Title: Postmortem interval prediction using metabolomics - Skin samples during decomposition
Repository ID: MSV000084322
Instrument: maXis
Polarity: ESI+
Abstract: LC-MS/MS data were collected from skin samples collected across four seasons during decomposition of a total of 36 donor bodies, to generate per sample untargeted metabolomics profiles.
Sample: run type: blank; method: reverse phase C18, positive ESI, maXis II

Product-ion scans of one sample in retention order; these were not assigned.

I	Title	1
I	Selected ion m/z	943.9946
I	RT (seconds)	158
Ion m/z|Rel. Int.
943.9988|100
570.9606|6
407.3251|5
337.0979|5
933.1089|5
940.5463|5
507.5140|4
664.3851|4
463.0338|4
636.3315|3
332.9940|3
909.2216|3
365.1478|3
928.4318|3
941.1673|2
482.4754|2

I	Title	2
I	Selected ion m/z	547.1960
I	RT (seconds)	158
Ion m/z|Rel. Int.
337.1043|100
338.1078|19
233.0752|12
234.0785|3
339.1131|2

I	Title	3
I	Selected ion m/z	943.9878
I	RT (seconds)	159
Ion m/z|Rel. Int.
943.9954|100
261.0989|10
337.0877|9
338.1136|8
233.0367|7
233.0850|7
226.9549|6
377.8604|5
702.9639|5
471.0636|5
471.3958|5
677.9864|5
595.1133|5
940.9398|4
885.1738|4
531.0531|4
649.2434|4
383.2493|4
448.9818|4
818.0834|4
450.5374|4
365.1299|3
365.1122|3
566.9610|3
677.7299|3
741.1310|3
665.3904|3
342.8455|3

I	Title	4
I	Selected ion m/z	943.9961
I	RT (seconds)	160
Ion m/z|Rel. Int.
943.9852|100
338.1178|8
480.4548|8
677.0132|8
349.0216|8
863.9520|7
382.8056|7
513.2028|6
631.0794|6
639.9240|6
921.9902|6
632.2411|4
789.9709|4
656.0588|3
677.9324|2

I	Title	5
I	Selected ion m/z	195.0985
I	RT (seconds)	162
Ion m/z|Rel. Int.
195.1011|100
105.0184|33
139.1120|19
154.0352|5

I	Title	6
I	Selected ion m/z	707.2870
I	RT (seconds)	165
Ion m/z|Rel. Int.
365.1330|100
366.1301|17
337.1037|11
367.1491|7
407.0563|6
243.0991|4
215.0170|3
366.0600|3
365.9249|3
574.9698|3
445.0754|3
393.2464|3
461.0579|3
369.8513|3
534.9911|3
364.9948|3
160.9898|3
254.8889|3
409.0635|3
563.0279|3
308.8688|2
337.0736|2
295.1420|2
411.0445|2
367.1013|2
395.0678|2
651.3409|2

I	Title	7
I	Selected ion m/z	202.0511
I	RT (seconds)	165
Ion m/z|Rel. Int.
183.0965|100
116.9553|82
181.0985|76
165.0922|74
178.9753|70
180.0103|47
132.1089|43

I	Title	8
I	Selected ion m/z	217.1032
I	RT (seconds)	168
Ion m/z|Rel. Int.
217.1025|100
105.0352|86
105.0095|33
177.0749|24
183.1336|18
95.0859|18
160.9912|17
163.0789|13
189.0023|12
106.0258|11

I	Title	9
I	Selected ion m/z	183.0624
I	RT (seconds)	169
Ion m/z|Rel. Int.
183.0642|100
159.9674|17
177.9717|10
119.0896|8
159.9242|7
165.0851|7
141.9309|5
140.9650|2

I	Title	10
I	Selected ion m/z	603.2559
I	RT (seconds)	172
Ion m/z|Rel. Int.
365.1357|100
337.1049|30
261.1021|18
366.1392|16
365.0706|14
367.1376|12
366.1044|9
337.0497|8
262.1105|6
261.0687|6
393.2943|6
160.9967|5
365.9651|5
436.0862|4
395.0670|4
409.0399|4
389.0368|4
443.0724|4
583.2567|4
229.0121|4
291.0808|3
337.2013|3
564.1726|3
321.2081|3
325.2038|3
365.4430|3
394.9233|3
408.0780|2

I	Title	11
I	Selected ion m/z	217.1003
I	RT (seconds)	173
Ion m/z|Rel. Int.
105.0344|100
215.0178|81
195.0340|30
160.9905|23
197.0146|16
190.9664|14
177.1313|12
105.0020|8
215.1784|4

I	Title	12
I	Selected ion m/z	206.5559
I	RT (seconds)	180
Ion m/z|Rel. Int.
105.0326|100
182.9559|26
106.0392|22
195.0893|21
180.9885|21
149.0998|19
200.9841|13
197.0109|11
181.9360|5

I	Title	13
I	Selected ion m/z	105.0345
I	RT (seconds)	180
Ion m/z|Rel. Int.
105.0328|100
81.0382|14

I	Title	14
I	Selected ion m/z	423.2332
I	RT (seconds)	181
Ion m/z|Rel. Int.
261.1059|100
185.1160|33
365.1231|15
180.9863|13
354.0891|10
105.0232|9
199.9927|9
125.0382|9
185.0577|9
247.0873|9
293.1275|9
187.0593|8
261.0026|7
233.0564|7
259.0994|7
262.0816|7
313.1783|7
380.2357|7
421.1233|7
367.1742|7
186.0927|7
205.0711|7
257.0793|7
354.9104|5
327.8079|5
211.1009|4

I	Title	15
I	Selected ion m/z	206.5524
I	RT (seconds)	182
Ion m/z|Rel. Int.
105.0345|100
195.0511|23
133.1021|18
197.0038|17
125.0116|17
119.0636|16
193.9319|15
119.9808|15
187.1369|13
189.8043|12
165.1061|10
178.9957|10
177.0020|8
163.0259|6

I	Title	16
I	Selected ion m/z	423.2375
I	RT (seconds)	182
Ion m/z|Rel. Int.
261.1126|100
261.0676|23
365.1224|21
262.1065|17
259.0883|17
237.0563|16
247.0805|11
211.0962|11
313.2092|11
379.0143|10
180.9713|10
263.0129|10
261.0349|10
265.0049|10
367.1391|10
261.2232|10
263.1176|10
180.9869|9
239.1512|8
260.8279|8
393.1945|8
421.0860|8
421.1615|8
230.0871|7
294.0786|6
249.0448|6
237.1077|4
262.1681|4

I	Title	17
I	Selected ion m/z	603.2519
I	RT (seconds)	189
Ion m/z|Rel. Int.
365.1300|100
261.1060|40
337.1092|24
337.0863|22
366.1325|17
409.0698|15
262.1243|14
337.0503|11
197.0103|10
215.0624|10
164.9875|9
306.2255|9
215.0244|9
585.0540|9
258.9675|9
409.0409|9
327.2067|8
164.8925|7
233.0816|7
337.2083|7
366.0545|7
471.2394|7
563.1680|7
233.0403|6
246.9891|6
339.2205|6
352.7365|6
357.2073|6

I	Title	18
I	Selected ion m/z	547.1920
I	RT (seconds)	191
Ion m/z|Rel. Int.
337.1041|100
338.1055|20
233.0758|15
339.1172|4
338.0555|3

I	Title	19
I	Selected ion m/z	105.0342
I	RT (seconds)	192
Ion m/z|Rel. Int.
105.0351|100
104.8987|19
104.1088|18
105.0067|16
105.0737|11
105.0581|11

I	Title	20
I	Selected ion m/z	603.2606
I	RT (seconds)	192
Ion m/z|Rel. Int.
365.1256|100
366.1372|56
261.1088|54
337.1075|33
365.0429|31
367.1461|16
215.0174|15
233.0848|13
303.1481|12
260.9338|11
407.0007|11
238.0539|10
409.0212|10
313.0113|9
417.0872|9
207.1449|9
261.0672|9
262.1207|8
395.1044|8
265.1260|8
410.0558|8
289.1010|8
355.1836|8
409.0611|8
261.0565|7
337.2022|7
338.0768|7
321.1078|7

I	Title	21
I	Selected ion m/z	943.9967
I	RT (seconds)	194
Ion m/z|Rel. Int.
943.9933|100
560.0609|10
365.1335|9
751.1143|8
942.3436|7
267.0488|7
660.2450|7
790.0194|7
370.9682|6
450.9180|5
594.9908|5
233.0636|5
737.1204|5
390.8882|5
402.0682|4
898.1859|4
324.8747|4
769.9750|4
525.0513|4
339.2031|3
677.9276|3
665.9563|3
595.0244|3
753.9163|3
575.0700|2
210.7568|2
903.2441|2

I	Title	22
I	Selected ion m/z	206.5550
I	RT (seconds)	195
Ion m/z|Rel. Int.
105.0350|100
205.0410|23
148.0896|20
178.1039|19
197.0121|16
101.0620|15
165.1070|13
106.0375|10

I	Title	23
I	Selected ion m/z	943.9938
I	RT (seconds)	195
Ion m/z|Rel. Int.
943.9964|100
337.0921|10
282.0607|8
233.0941|8
592.9617|7
186.9730|7
744.9581|6
544.9352|6
663.3539|6
522.8339|6
601.2279|6
635.3312|5
330.9620|5
545.9413|5
448.9810|4
934.9202|4
821.0779|4
736.8430|3
663.3213|3
431.8591|2
671.2733|2

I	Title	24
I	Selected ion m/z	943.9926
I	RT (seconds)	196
Ion m/z|Rel. Int.
944.0008|100
901.9877|7
380.8974|5
657.1638|5
703.0988|5
553.1552|4
565.9461|4
316.9193|4
401.9877|4
737.0290|4
619.1649|3
321.9268|3
563.2174|3
360.1313|3
507.4482|3
928.3495|2
343.1269|2
789.9962|2
389.9416|2

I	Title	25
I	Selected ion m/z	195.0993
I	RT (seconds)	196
Ion m/z|Rel. Int.
195.0992|100
194.1125|29

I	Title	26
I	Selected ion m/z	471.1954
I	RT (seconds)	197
Ion m/z|Rel. Int.
261.1120|100
233.0821|46
234.0781|14
262.1149|13
202.0351|12
259.9327|10
269.0610|10
259.0839|9
453.0946|8
311.2541|8
262.0907|7
233.0040|7
260.1090|7
337.0831|6
320.8953|6
448.5016|6
235.9023|5
447.0711|5
235.2646|4
263.9872|3

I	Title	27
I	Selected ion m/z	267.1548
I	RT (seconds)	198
Ion m/z|Rel. Int.
267.1552|100
239.1359|16
171.0735|13
208.2110|12
245.0439|12
155.0989|10
163.0774|10
197.0146|10
225.0645|9
231.1436|9

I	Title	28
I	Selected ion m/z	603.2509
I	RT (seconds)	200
Ion m/z|Rel. Int.
365.1324|100
261.1062|30
366.1369|21
337.1046|19
261.0708|13
409.0584|8
289.1489|7
366.0911|6
321.2141|6
411.0460|6
367.0964|6
340.2147|5
339.2296|5
475.1097|5
393.1711|5
337.0532|4
338.1256|4
367.1468|4
365.0091|4
313.1972|4
322.9840|4
365.1903|4
393.0322|4
291.1255|4
367.0673|4
362.3718|4
267.0567|3
359.2470|3

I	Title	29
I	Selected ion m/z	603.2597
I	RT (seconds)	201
Ion m/z|Rel. Int.
365.1347|100
366.1397|56
261.1142|39
337.1030|19
338.1029|13
365.0674|8
105.0358|8
262.1185|7
407.0378|7
105.0251|6
409.0600|6
264.1187|6
393.1173|5
390.1006|5
390.9988|5
543.9409|5
367.1448|4
369.0884|4
233.0385|4
397.0590|4
566.9651|4
408.0598|4
454.9392|4
469.1620|4
253.0346|4
538.1987|3
557.0029|3
569.1711|3

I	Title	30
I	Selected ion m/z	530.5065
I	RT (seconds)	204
Ion m/z|Rel. Int.
365.1358|100
366.1289|73
339.2242|29
323.1473|28
454.9264|27
283.1722|25
368.1411|24
195.0904|24
233.0692|24
464.0666|24
285.0533|22
485.3067|21
150.0576|20
229.9220|20
215.0033|20
319.2523|20
318.9599|19
217.0806|19
299.1911|18
451.1144|18
363.0710|18
527.1646|18
388.0478|17
309.9045|16
321.1373|16
366.0906|16
452.0909|15
257.2072|14

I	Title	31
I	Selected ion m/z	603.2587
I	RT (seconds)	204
Ion m/z|Rel. Int.
365.1339|100
337.1131|31
366.1429|15
261.1064|13
261.0867|10
367.1410|9
324.9323|9
160.9951|8
305.0152|7
507.4875|6
599.3767|6
263.1089|6
407.0565|6
229.9182|6
293.0884|6
409.9696|6
338.0830|6
367.0945|6
163.0779|6
313.0714|6
365.0530|5
160.9788|5
261.1525|5
359.1831|5
475.3329|5
261.0029|4
364.9566|4
395.2347|4

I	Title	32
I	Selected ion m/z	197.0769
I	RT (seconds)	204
Ion m/z|Rel. Int.
197.0763|100
95.0886|21
105.0359|19
178.9947|17
180.0992|14
160.9935|13

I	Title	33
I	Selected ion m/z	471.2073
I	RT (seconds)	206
Ion m/z|Rel. Int.
261.1080|100
233.0791|97
261.0611|16
217.0928|13
387.1236|13
262.1104|12
355.1051|12
185.1023|9
260.1002|9
233.0270|8
357.2209|8
261.1750|8
307.1928|7
263.0620|6
185.0378|5
366.9809|5
445.1922|5
234.1062|4
363.8378|3

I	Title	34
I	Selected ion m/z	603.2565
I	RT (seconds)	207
Ion m/z|Rel. Int.
365.1355|100
261.1069|43
337.1031|41
366.1434|20
366.1058|12
181.0776|11
197.0061|9
290.0983|9
305.0041|8
263.1088|8
409.0587|7
221.0445|7
290.2244|7
184.1539|7
337.3481|6
395.0277|6
583.0765|6
234.0771|6
409.0018|6
215.0318|6
193.0417|6
407.0260|6
407.0544|5
265.1032|5
339.2233|5
409.0449|5
265.1350|5
339.1950|5

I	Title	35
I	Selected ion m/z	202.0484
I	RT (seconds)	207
Ion m/z|Rel. Int.
202.0518|100
161.0131|16
161.1244|15
178.9817|12
111.0418|5

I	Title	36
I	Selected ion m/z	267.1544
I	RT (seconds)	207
Ion m/z|Rel. Int.
149.0901|100
223.2100|79
152.1608|68
136.0705|60
249.1811|59
262.0187|49
253.1804|48
179.0031|46
248.0865|45
231.0501|16

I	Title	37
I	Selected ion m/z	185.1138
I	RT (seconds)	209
Ion m/z|Rel. Int.
185.1116|100
163.1197|12
164.1148|6
85.0667|6
161.0956|5
166.0987|5
99.0628|4
163.0941|3
139.1128|3
143.9966|3
162.0069|3
93.0732|3
145.1016|3
181.1265|3
177.1402|3

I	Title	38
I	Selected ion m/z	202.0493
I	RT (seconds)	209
Ion m/z|Rel. Int.
202.0527|100
178.9987|16
166.9916|14

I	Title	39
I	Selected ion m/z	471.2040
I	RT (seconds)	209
Ion m/z|Rel. Int.
261.1092|100
233.0893|21
262.1024|15
261.0678|12
262.1317|9
427.9819|9
232.9999|8
444.0430|8
211.0911|7
105.0322|6
267.1449|6
431.1134|5
428.1116|4
294.0427|4
295.1249|3
261.3107|3
262.9095|2
261.7717|2

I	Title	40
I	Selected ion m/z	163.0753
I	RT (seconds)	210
Ion m/z|Rel. Int.
163.0721|100
105.0366|39
105.0230|26
106.0395|16
89.0577|9
107.0527|9
107.0715|8
101.0953|6
104.8895|5
107.0119|4
100.9898|2

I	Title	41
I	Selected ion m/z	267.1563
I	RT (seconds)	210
Ion m/z|Rel. Int.
215.0229|100
207.2154|89
224.0597|89
265.1390|79
249.0900|69
243.0660|61
265.2204|52

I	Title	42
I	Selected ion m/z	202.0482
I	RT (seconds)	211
Ion m/z|Rel. Int.
202.0451|100
181.0280|24
156.1686|21
102.9734|19
113.0498|18

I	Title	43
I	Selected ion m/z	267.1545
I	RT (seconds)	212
Ion m/z|Rel. Int.
267.1576|100
85.0693|15
235.0526|12
265.1443|12
220.9180|11
249.1579|10
261.1059|10
248.2436|9
261.0805|6
261.0585|6
231.1210|5
197.0179|4
209.1026|3

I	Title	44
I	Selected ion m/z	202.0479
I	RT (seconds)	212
Ion m/z|Rel. Int.
202.0442|100
105.0352|25
89.0575|23
173.0385|7

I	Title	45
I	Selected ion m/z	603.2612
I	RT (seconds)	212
Ion m/z|Rel. Int.
365.1336|100
261.1088|25
366.1411|19
338.1164|8
337.1121|8
262.1165|7
291.1319|7
105.0308|7
367.1140|6
334.1903|6
195.0321|6
261.0599|5
563.1550|5
233.0630|5
263.1245|5
337.0794|4
289.1555|4
365.0173|4
243.1009|4
339.2110|4
360.8383|4
286.0616|4
391.0410|4
246.9185|4
366.9469|4
411.0498|4
579.3929|4
564.8783|3

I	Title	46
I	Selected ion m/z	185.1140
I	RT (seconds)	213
Ion m/z|Rel. Int.
185.1152|100
163.1131|11
105.0358|4
157.0954|3
181.1228|3
99.0659|2
145.1069|2
149.0581|1

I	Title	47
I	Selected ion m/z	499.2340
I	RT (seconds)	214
Ion m/z|Rel. Int.
337.1057|100
261.1129|36
338.1064|18
497.1546|14
459.1295|13
459.0715|12
338.0671|9
291.1947|9
296.0648|8
285.0650|8
371.1390|7
273.0280|7
337.2827|6
185.0905|6
261.0249|6
259.0905|6
240.9682|6
261.0669|6
337.0450|6
185.1159|6
233.0811|6
479.0698|5
464.0610|5
438.1909|4
451.0693|4
184.1125|4
352.8201|4
285.0381|3

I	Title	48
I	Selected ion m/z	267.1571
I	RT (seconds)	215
Ion m/z|Rel. Int.
267.1543|100
250.1556|20
265.2473|15
197.0125|12
247.2416|10
261.9616|9
263.0681|9
245.0584|8
105.0301|6

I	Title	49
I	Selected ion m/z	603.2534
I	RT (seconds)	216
Ion m/z|Rel. Int.
365.1364|100
366.1348|29
261.1031|26
337.0945|22
409.0580|17
291.1305|9
233.0588|9
364.1328|9
367.1535|9
262.1156|9
263.1149|9
397.0561|9
366.0848|8
408.0803|8
149.1301|7
533.0580|7
249.0477|6
313.1058|6
262.0713|6
229.9071|6
289.0990|6
423.1030|6
338.1173|6
255.0937|5
371.0756|5
267.0721|5
338.0739|5
234.9677|5

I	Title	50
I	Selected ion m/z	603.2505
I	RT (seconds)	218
Ion m/z|Rel. Int.
365.1340|100
261.1090|45
366.1320|24
365.0836|20
337.1062|17
365.0323|13
409.0394|13
408.0545|10
569.1772|9
366.0899|9
261.0692|8
294.1099|7
322.0662|7
262.1128|6
309.0430|6
367.0662|6
510.9381|6
233.0394|6
339.2299|6
202.1170|6
223.0327|6
233.0637|6
337.0347|5
338.0784|5
574.9777|5
357.2071|5
338.1195|5
345.0309|5

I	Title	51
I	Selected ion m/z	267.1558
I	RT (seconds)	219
Ion m/z|Rel. Int.
267.1537|100
197.0058|21
249.1496|17
149.0977|16
265.1340|15
245.0443|13
250.1403|13
189.1178|10
207.1308|10
251.2026|10
125.0654|10
226.0847|6
245.0760|6
248.2502|6
166.0365|4
